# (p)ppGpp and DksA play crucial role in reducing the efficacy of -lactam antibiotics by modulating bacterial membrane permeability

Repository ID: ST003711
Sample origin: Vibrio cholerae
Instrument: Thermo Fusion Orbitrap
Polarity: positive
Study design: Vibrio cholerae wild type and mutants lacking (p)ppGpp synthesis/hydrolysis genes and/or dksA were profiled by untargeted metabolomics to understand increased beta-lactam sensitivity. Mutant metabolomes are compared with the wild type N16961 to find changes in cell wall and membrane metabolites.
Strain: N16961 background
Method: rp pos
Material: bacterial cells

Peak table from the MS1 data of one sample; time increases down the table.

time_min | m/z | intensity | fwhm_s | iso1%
8.46 | 229.1409 | 1.8e4 | 12 | -
8.46 | 88.9911 | 1.1e4 | 152 | -
8.46 | 142.9494 | 9.0e3 | 97 | -
8.46 | 195.1016 | 8.1e3 | 67 | -
8.46 | 203.1642 | 7.7e3 | 21 | -
8.46 | 192.0084 | 7.0e3 | 16 | -
8.46 | 156.9527 | 5.1e3 | 11 | -
8.49 | 241.1046 | 1.2e4 | 7 | -
8.49 | 86.0602 | 1.1e4 | 168 | -
8.49 | 335.1102 | 9.9e3 | 23 | -
8.49 | 283.1516 | 8.3e3 | 7 | -
8.49 | 225.1120 | 7.3e3 | 12 | -
8.49 | 147.0139 | 6.2e3 | 19 | -
8.49 | 197.1900 | 5.7e3 | 20 | -
8.52 | 123.0033 | 1.6e4 | 158 | -
8.52 | 166.0355 | 1.3e4 | 28 | -
8.52 | 289.1047 | 7.9e3 | 20 | -
8.52 | 163.9876 | 6.3e3 | 27 | -
8.55 | 249.1487 | 1.6e4 | 16 | -
8.55 | 256.0792 | 1.0e4 | 82 | -
8.55 | 177.0897 | 8.5e3 | 25 | -
8.58 | 405.2460 | 4.7e4 | 9 | 21
8.58 | 383.2640 | 2.0e4 | 11 | -
8.58 | 235.0966 | 1.7e4 | 11 | -
8.58 | 471.1263 | 1.7e4 | 7 | -
8.58 | 140.0319 | 1.5e4 | 247 | -
8.58 | 273.2425 | 1.4e4 | 324 | -
8.58 | 307.1158 | 1.2e4 | 14 | -
8.58 | 291.1203 | 9.3e3 | 16 | -
8.58 | 431.1339 | 8.2e3 | 9 | -
8.61 | 279.1202 | 3.2e4 | 9 | -
8.61 | 136.9896 | 3.0e4 | 128 | -
8.61 | 175.0754 | 2.7e4 | 7 | -
8.61 | 185.0807 | 1.1e4 | 32 | -
8.61 | 143.9591 | 7.4e3 | 35 | -
8.61 | 393.2977 | 7.0e3 | 51 | -
8.64 | 303.1203 | 3.1e4 | 12 | -
8.64 | 141.0910 | 1.6e4 | 21 | -
8.64 | 275.0890 | 1.3e4 | 7 | -
8.64 | 281.1385 | 1.2e4 | 9 | -
8.64 | 143.9969 | 6.8e3 | 131 | -
8.64 | 479.1435 | 6.4e3 | 28 | -
8.64 | 117.1023 | 6.3e3 | 32 | -
8.67 | 217.1199 | 3.2e4 | 9 | -
8.67 | 144.1384 | 1.5e4 | 142 | -
8.67 | 319.2844 | 1.5e4 | 436 | -
8.67 | 113.0190 | 9.6e3 | 176 | -
8.70 | 236.1857 | 4.8e4 | 5 | -
8.70 | 104.9635 | 2.4e4 | 427 | -
8.70 | 241.0295 | 1.8e4 | 11 | -
8.70 | 131.9614 | 1.3e4 | 97 | -
8.70 | 149.1325 | 9.2e3 | 487 | -
8.70 | 219.0276 | 8.7e3 | 27 | -
8.70 | 207.1016 | 7.4e3 | 37 | -
8.70 | 223.0965 | 7.3e3 | 34 | -
8.70 | 226.1591 | 6.8e3 | 30 | -
8.70 | 103.0063 | 6.6e3 | 30 | -
8.70 | 79.0544 | 5.6e3 | 16 | -
8.73 | 295.0854 | 4.1e4 | 5 | -
8.73 | 331.2093 | 2.1e4 | 9 | -
8.73 | 251.1643 | 1.6e4 | 12 | -
8.73 | 309.2273 | 1.4e4 | 9 | -
8.73 | 123.0805 | 1.4e4 | 73 | -
8.73 | 103.9782 | 1.3e4 | 159 | -
8.73 | 109.0649 | 1.2e4 | 60 | -
8.73 | 225.1481 | 1.2e4 | 32 | -
8.73 | 313.1987 | 1.0e4 | 46 | -
8.73 | 70.9806 | 1.0e4 | 160 | -
8.73 | 255.1228 | 9.6e3 | 16 | -
8.73 | 247.2268 | 8.7e3 | 199 | -
8.73 | 88.9686 | 7.5e3 | 39 | -
8.73 | 468.1022 | 7.5e3 | 97 | -
8.73 | 187.0965 | 6.9e3 | 23 | -
8.73 | 241.1798 | 6.9e3 | 14 | -
8.73 | 151.9746 | 6.4e3 | 14 | -
8.73 | 173.9615 | 5.5e3 | 14 | -
8.76 | 161.0598 | 1.6e4 | 7 | -
8.76 | 231.1592 | 1.5e4 | 12 | -
8.76 | 171.1015 | 1.3e4 | 41 | -
8.76 | 122.9296 | 1.1e4 | 65 | -
8.76 | 117.9894 | 9.7e3 | 97 | -
8.76 | 259.0942 | 8.8e3 | 14 | -
8.76 | 225.1850 | 7.4e3 | 32 | -
8.76 | 144.1019 | 6.9e3 | 19 | -
8.76 | 319.1416 | 6.5e3 | 21 | -
8.76 | 176.9845 | 5.8e3 | 23 | -
8.79 | 225.1099 | 3.2e4 | 7 | -
8.79 | 207.1591 | 2.8e4 | 9 | -
8.79 | 94.0653 | 1.5e4 | 259 | -
8.79 | 197.1148 | 1.4e4 | 71 | -
8.79 | 250.2014 | 6.5e3 | 18 | -
8.81 | 317.1411 | 4.1e4 | 173 | -
8.81 | 239.1279 | 3.4e4 | 14 | -
8.81 | 183.1372 | 2.9e4 | 16 | -
8.81 | 151.0754 | 2.4e4 | 18 | -
8.81 | 141.0139 | 2.4e4 | 212 | -
8.81 | 211.0941 | 2.4e4 | 14 | -
8.81 | 205.1203 | 2.0e4 | 16 | -
8.81 | 107.9669 | 1.6e4 | 168 | -
8.81 | 335.1102 | 1.4e4 | 9 | -
8.81 | 256.1543 | 1.4e4 | 7 | -
8.81 | 221.1173 | 1.2e4 | 27 | -
8.81 | 177.0071 | 1.0e4 | 160 | -
8.81 | 289.1047 | 9.4e3 | 7 | -
8.81 | 143.9968 | 6.5e3 | 7 | -
8.84 | 286.1650 | 2.6e4 | 7 | -
8.84 | 291.1201 | 2.6e4 | 9 | -
8.84 | 154.9557 | 2.0e4 | 118 | -
8.84 | 285.2425 | 1.3e4 | 103 | -
8.84 | 263.0890 | 1.1e4 | 18 | -
8.84 | 421.3222 | 9.9e3 | 339 | -
8.84 | 127.9794 | 8.1e3 | 67 | -
8.87 | 215.1279 | 4.5e4 | 5 | -
8.87 | 155.1067 | 3.9e4 | 48 | -
8.87 | 177.0910 | 3.0e4 | 14 | -
8.87 | 214.0896 | 2.7e4 | 7 | -
8.87 | 125.9863 | 2.0e4 | 131 | -
8.87 | 165.0910 | 1.5e4 | 112 | -
8.87 | 241.2050 | 9.1e3 | 34 | -
8.87 | 158.0125 | 7.0e3 | 60 | -
8.90 | 294.1700 | 3.6e4 | 12 | -
8.90 | 293.1359 | 3.4e4 | 11 | -
8.90 | 80.9480 | 2.3e4 | 165 | -
8.90 | 177.0886 | 1.9e4 | 9 | -
8.90 | 181.1223 | 1.7e4 | 35 | -
8.90 | 263.1252 | 1.5e4 | 23 | -
8.90 | 463.2878 | 1.3e4 | 7 | -
8.90 | 359.2106 | 8.8e3 | 110 | -
8.90 | 82.9450 | 8.6e3 | 89 | -
8.90 | 138.0550 | 7.0e3 | 12 | -
8.93 | 184.0581 | 3.2e4 | 167 | -
8.93 | 251.1251 | 1.8e4 | 14 | -
8.93 | 229.1434 | 1.4e4 | 18 | -
8.93 | 306.2428 | 8.4e3 | 34 | -
8.93 | 267.1592 | 7.6e3 | 19 | -
8.93 | 273.2061 | 6.2e3 | 14 | -
8.96 | 401.1596 | 4.0e4 | 9 | -
8.96 | 214.1802 | 2.9e4 | 7 | -
8.96 | 87.0442 | 2.9e4 | 11 | -
8.96 | 140.9525 | 1.7e4 | 165 | -
8.96 | 199.1328 | 1.3e4 | 69 | -
8.96 | 287.1254 | 8.3e3 | 19 | -
8.99 | 441.1521 | 4.0e4 | 28 | 26
8.99 | 419.1701 | 3.1e4 | 7 | -
8.99 | 249.1488 | 2.1e4 | 11 | -
8.99 | 275.1252 | 1.9e4 | 12 | -
8.99 | 253.1436 | 1.8e4 | 16 | -
8.99 | 277.1046 | 1.6e4 | 9 | -
8.99 | 175.1329 | 1.0e4 | 241 | -
8.99 | 203.0855 | 8.8e3 | 7 | -
8.99 | 318.1445 | 7.8e3 | 69 | -
8.99 | 315.1201 | 7.7e3 | 9 | -
9.02 | 285.1911 | 1.8e4 | 267 | -
9.02 | 151.0452 | 1.3e4 | 165 | -
9.02 | 237.1824 | 1.0e4 | 126 | -
9.02 | 265.1417 | 9.9e3 | 23 | -
9.05 | 203.1066 | 4.4e4 | 11 | -
9.05 | 307.1157 | 2.4e4 | 11 | -
9.05 | 189.0889 | 1.8e4 | 16 | -
9.05 | 186.2216 | 1.2e4 | 11 | -
9.05 | 256.1600 | 1.2e4 | 92 | -
9.05 | 302.1599 | 1.1e4 | 12 | -
9.08 | 229.1199 | 4.4e4 | 5 | -
9.08 | 278.2690 | 2.8e4 | 330 | -
9.08 | 288.2533 | 2.4e4 | 7 | -
9.08 | 243.0992 | 1.4e4 | 30 | -
9.08 | 235.1302 | 1.2e4 | 27 | -
9.08 | 162.9737 | 1.1e4 | 67 | -
9.08 | 161.0121 | 7.8e3 | 14 | -
9.08 | 142.0350 | 7.4e3 | 78 | -
9.11 | 441.2977 | 3.6e4 | 42 | 37
9.11 | 169.1223 | 3.6e4 | 53 | -
9.11 | 179.1043 | 2.6e4 | 9 | -
9.11 | 163.1118 | 1.8e4 | 19 | -
9.11 | 367.2692 | 1.4e4 | 7 | -
9.11 | 221.1174 | 1.2e4 | 27 | -
9.11 | 185.0809 | 9.9e3 | 21 | -
9.11 | 213.1486 | 8.9e3 | 23 | -
9.11 | 253.1799 | 7.8e3 | 32 | -
9.11 | 341.2664 | 7.5e3 | 37 | -
9.14 | 151.1118 | 4.1e4 | 27 | -
9.14 | 181.0495 | 2.6e4 | 9 | -
9.14 | 225.0886 | 9.5e3 | 14 | -
9.14 | 315.1569 | 8.7e3 | 12 | -
9.17 | 163.0390 | 4.3e4 | 9 | -
9.17 | 279.1202 | 4.0e4 | 9 | -
9.17 | 157.0836 | 3.4e4 | 209 | -
9.17 | 251.1282 | 2.9e4 | 14 | -
9.17 | 257.0784 | 2.0e4 | 21 | -
9.17 | 288.1806 | 1.9e4 | 12 | -
9.17 | 289.1410 | 1.2e4 | 25 | -
9.17 | 81.0171 | 1.0e4 | 97 | -
9.17 | 282.2792 | 9.4e3 | 87 | -
9.17 | 394.3470 | 9.3e3 | 18 | -
9.17 | 247.2268 | 7.7e3 | 12 | -
9.20 | 191.1642 | 3.9e4 | 7 | -
9.20 | 150.1125 | 3.7e4 | 69 | -
9.20 | 205.1222 | 1.8e4 | 23 | -
9.20 | 215.1044 | 1.6e4 | 25 | -
9.20 | 207.1377 | 1.3e4 | 53 | -
9.20 | 120.0198 | 1.2e4 | 230 | -
9.20 | 173.0785 | 8.5e3 | 105 | -
9.23 | 209.1148 | 4.8e4 | 11 | -
9.23 | 193.1224 | 3.5e4 | 21 | -
9.23 | 225.1097 | 3.2e4 | 11 | -
9.23 | 159.1169 | 2.9e4 | 9 | -
9.23 | 233.1174 | 1.8e4 | 7 | -
9.23 | 303.1203 | 1.3e4 | 16 | -
9.23 | 305.2687 | 7.9e3 | 379 | -
9.23 | 331.2843 | 7.6e3 | 18 | -
9.23 | 259.1305 | 7.0e3 | 9 | -
9.26 | 425.1572 | 4.0e4 | 9 | -
9.26 | 243.1955 | 3.5e4 | 7 | -
9.26 | 284.2277 | 3.3e4 | 142 | -
9.26 | 305.1359 | 2.8e4 | 14 | -
9.26 | 283.1177 | 2.7e4 | 12 | -
9.26 | 187.1329 | 2.3e4 | 11 | -
9.26 | 113.1074 | 2.1e4 | 229 | -
9.26 | 299.1245 | 2.0e4 | 19 | -
9.26 | 173.9848 | 1.3e4 | 76 | -
9.26 | 229.1799 | 9.9e3 | 44 | -
9.26 | 164.1046 | 7.5e3 | 21 | -
9.29 | 134.0812 | 4.3e4 | 229 | -
9.29 | 185.0961 | 2.3e4 | 12 | -
9.29 | 121.1013 | 2.2e4 | 12 | -
9.29 | 137.0962 | 1.9e4 | 12 | -
9.29 | 504.3063 | 1.8e4 | 23 | -
9.29 | 393.2976 | 1.8e4 | 34 | -
9.29 | 241.1800 | 1.7e4 | 14 | -
9.29 | 174.1278 | 1.2e4 | 92 | -
9.29 | 255.1955 | 1.0e4 | 16 | -
9.29 | 161.0961 | 1.0e4 | 11 | -
9.29 | 288.2251 | 9.4e3 | 332 | -
9.32 | 135.0805 | 3.4e4 | 7 | -
9.32 | 130.9630 | 2.2e4 | 157 | -
9.32 | 353.2664 | 1.3e4 | 30 | -
9.32 | 313.2738 | 9.7e3 | 120 | -
9.35 | 245.1149 | 3.8e4 | 11 | -
9.35 | 179.1063 | 3.2e4 | 5 | -
9.35 | 205.1222 | 3.0e4 | 9 | -
9.35 | 207.1380 | 1.9e4 | 7 | -
9.35 | 165.0905 | 8.3e3 | 14 | -
9.38 | 289.1410 | 4.9e4 | 7 | -
9.38 | 267.1594 | 4.4e4 | 11 | -
9.38 | 177.1274 | 4.1e4 | 12 | -
9.38 | 205.9877 | 3.4e4 | 163 | -
9.40 | 256.2635 | 3.1e4 | 9 | -
9.43 | 437.3120 | 3.2e4 | 7 | -
9.43 | 405.2863 | 2.6e4 | 7 | -
9.46 | 658.4766 | 3.9e4 | 7 | -
9.46 | 214.2529 | 3.6e4 | 7 | -
9.46 | 454.2926 | 2.5e4 | 12 | -
9.46 | 374.3273 | 2.1e4 | 19 | -
9.46 | 467.1592 | 1.3e4 | 14 | -
9.49 | 167.1431 | 1.7e4 | 108 | -
9.49 | 553.3710 | 1.3e4 | 9 | -
9.49 | 313.1987 | 8.8e3 | 16 | -
9.52 | 257.1147 | 4.5e4 | 9 | -
9.52 | 235.1330 | 4.2e4 | 12 | -
9.52 | 186.2216 | 4.0e4 | 5 | -
9.52 | 87.0442 | 3.4e4 | 11 | -
9.52 | 115.1118 | 3.2e4 | 9 | -
9.52 | 165.1274 | 3.0e4 | 26 | -
9.55 | 270.2792 | 2.3e4 | 21 | -
9.55 | 263.0562 | 1.9e4 | 14 | -
9.55 | 194.1176 | 1.9e4 | 53 | -
9.55 | 239.1251 | 1.7e4 | 14 | -
9.55 | 303.2894 | 1.3e4 | 11 | -
9.55 | 289.1801 | 1.2e4 | 19 | -
9.58 | 284.2277 | 3.1e4 | 60 | -
9.58 | 227.2006 | 2.8e4 | 9 | -
9.58 | 205.1224 | 2.3e4 | 9 | -
9.58 | 219.1382 | 2.0e4 | 9 | -
9.58 | 147.1200 | 1.9e4 | 18 | -
9.58 | 237.1850 | 1.8e4 | 16 | -
9.58 | 325.2714 | 1.8e4 | 9 | -
9.58 | 393.2976 | 1.5e4 | 28 | -
9.58 | 162.9737 | 1.2e4 | 9 | -
9.58 | 154.1308 | 9.1e3 | 12 | -
9.61 | 407.3015 | 2.1e4 | 14 | -
9.61 | 215.1642 | 1.8e4 | 370 | -
9.61 | 206.1024 | 1.2e4 | 32 | -
9.61 | 120.0198 | 1.2e4 | 30 | -
9.61 | 90.0551 | 8.2e3 | 9 | -
9.64 | 287.1407 | 4.4e4 | 7 | -
9.64 | 141.0911 | 1.8e4 | 49 | -
9.64 | 227.1643 | 1.6e4 | 18 | -
9.64 | 749.5263 | 1.3e4 | 18 | -
9.67 | 237.1488 | 3.8e4 | 11 | -
9.67 | 186.1853 | 2.4e4 | 7 | -
9.67 | 163.0390 | 1.1e4 | 25 | -
9.70 | 221.1173 | 2.5e4 | 11 | -
9.70 | 189.1274 | 2.5e4 | 16 | -
9.70 | 251.1622 | 9.5e3 | 18 | -
9.73 | 771.5127 | 2.5e4 | 12 | -
9.73 | 766.4689 | 2.3e4 | 46 | -
9.73 | 242.2478 | 2.3e4 | 11 | -
9.73 | 749.5309 | 2.2e4 | 16 | -
9.73 | 474.2596 | 1.7e4 | 21 | -
9.76 | 253.1802 | 2.2e4 | 11 | -
9.76 | 357.1471 | 1.4e4 | 64 | -
9.76 | 783.5150 | 1.4e4 | 12 | -
9.76 | 776.4241 | 1.3e4 | 37 | -
9.76 | 507.2696 | 9.8e3 | 12 | -
9.79 | 760.4863 | 4.0e4 | 41 | 50
9.79 | 740.5111 | 3.4e4 | 30 | -
9.79 | 237.1459 | 2.4e4 | 18 | -
9.79 | 693.5139 | 2.1e4 | 21 | -
9.79 | 556.5301 | 1.9e4 | 37 | -
9.79 | 792.4844 | 1.6e4 | 41 | -
9.79 | 372.3190 | 1.4e4 | 90 | -
9.79 | 275.1621 | 1.3e4 | 11 | -
9.79 | 113.0962 | 1.2e4 | 41 | -
9.82 | 386.2262 | 2.4e4 | 39 | -
9.82 | 806.4186 | 2.0e4 | 26 | -
9.82 | 739.4497 | 1.6e4 | 30 | -
9.82 | 335.1654 | 1.3e4 | 44 | -
9.82 | 105.0398 | 1.3e4 | 106 | -
9.82 | 225.1836 | 1.2e4 | 25 | -
9.82 | 183.1744 | 1.2e4 | 35 | -
9.82 | 193.1214 | 1.2e4 | 14 | -
9.82 | 321.2062 | 1.1e4 | 48 | -
9.82 | 735.4958 | 1.0e4 | 9 | -
9.84 | 341.0608 | 4.4e4 | 5 | -
9.84 | 336.1054 | 3.7e4 | 5 | -
9.84 | 314.3054 | 3.1e4 | 7 | -
9.84 | 187.1118 | 2.7e4 | 12 | -
9.84 | 485.2873 | 1.5e4 | 32 | -
9.84 | 816.4471 | 1.4e4 | 33 | -
9.84 | 265.1801 | 1.1e4 | 9 | -
9.84 | 313.1987 | 1.0e4 | 12 | -
9.87 | 340.3574 | 4.3e4 | 23 | -
9.87 | 253.1409 | 2.6e4 | 16 | -
9.87 | 165.0911 | 2.2e4 | 9 | -
9.87 | 595.9198 | 1.5e4 | 16 | -
9.87 | 208.1544 | 1.1e4 | 32 | -
9.87 | 175.9852 | 9.2e3 | 27 | -
9.90 | 134.0812 | 4.3e4 | 53 | -
9.90 | 150.1125 | 3.7e4 | 104 | -
9.90 | 314.3417 | 2.7e4 | 9 | -
9.90 | 534.4855 | 1.7e4 | 32 | -
9.90 | 328.3209 | 1.6e4 | 14 | -
9.90 | 525.4789 | 1.4e4 | 67 | -
9.90 | 737.9853 | 1.0e4 | 23 | -
9.93 | 265.1771 | 4.8e4 | 12 | -
9.93 | 791.4811 | 4.6e4 | 32 | -
9.93 | 759.4477 | 3.4e4 | 42 | 36
9.93 | 734.4708 | 3.1e4 | 48 | -
9.93 | 573.9066 | 2.1e4 | 19 | -
9.93 | 367.2821 | 1.8e4 | 18 | -
9.93 | 337.0748 | 1.7e4 | 11 | -
9.93 | 357.2999 | 1.5e4 | 9 | -
9.93 | 763.4492 | 1.3e4 | 27 | -
9.93 | 647.4646 | 1.3e4 | 18 | -
9.96 | 289.1410 | 3.7e4 | 7 | -
9.96 | 371.3267 | 3.5e4 | 7 | -
9.96 | 243.1955 | 1.7e4 | 39 | -
9.96 | 175.1481 | 1.4e4 | 21 | -
9.96 | 413.2664 | 1.4e4 | 67 | -
9.96 | 257.2112 | 1.1e4 | 19 | -
9.99 | 332.2795 | 4.3e4 | 16 | -
9.99 | 209.1536 | 4.1e4 | 14 | -
9.99 | 771.5125 | 3.8e4 | 12 | -
9.99 | 247.1695 | 2.5e4 | 16 | -
9.99 | 679.5102 | 2.1e4 | 34 | -
9.99 | 459.3274 | 1.6e4 | 9 | -
10.02 | 381.2612 | 3.7e4 | 11 | -
10.02 | 369.2976 | 3.2e4 | 7 | -
10.02 | 300.2897 | 2.7e4 | 9 | -
10.02 | 801.4364 | 2.3e4 | 35 | -
10.02 | 307.1906 | 2.2e4 | 44 | -
10.02 | 496.4209 | 2.2e4 | 9 | -
10.02 | 623.5359 | 1.9e4 | 28 | -
10.02 | 563.5033 | 1.8e4 | 44 | -
10.02 | 360.3238 | 1.7e4 | 67 | -
10.02 | 257.1360 | 1.3e4 | 41 | -
10.02 | 267.0327 | 9.2e3 | 76 | -
10.05 | 775.4209 | 2.8e4 | 46 | -
10.05 | 213.1849 | 2.5e4 | 35 | -
10.05 | 785.4633 | 2.3e4 | 41 | 72
10.05 | 297.0825 | 1.5e4 | 37 | -
10.05 | 208.1696 | 1.3e4 | 9 | -
10.05 | 467.2770 | 1.3e4 | 27 | -
10.05 | 554.3710 | 1.1e4 | 11 | -
10.11 | 219.1744 | 4.5e4 | 30 | -
10.11 | 233.1538 | 3.4e4 | 12 | -
10.11 | 766.5338 | 3.2e4 | 30 | 61
10.11 | 529.8804 | 2.7e4 | 14 | 63
10.11 | 251.2007 | 2.5e4 | 12 | -
10.11 | 551.8938 | 2.2e4 | 16 | -
10.11 | 273.1852 | 1.8e4 | 35 | -
10.11 | 724.9769 | 1.6e4 | 37 | 93
10.11 | 735.4748 | 1.3e4 | 14 | -
10.14 | 281.1722 | 4.9e4 | 18 | -
10.14 | 566.4415 | 4.6e4 | 11 | -
10.14 | 357.2433 | 3.1e4 | 46 | -
10.14 | 242.2478 | 2.9e4 | 9 | -
10.14 | 275.2008 | 2.9e4 | 46 | -
10.14 | 316.3090 | 2.9e4 | 9 | -
10.14 | 225.1850 | 2.8e4 | 16 | -
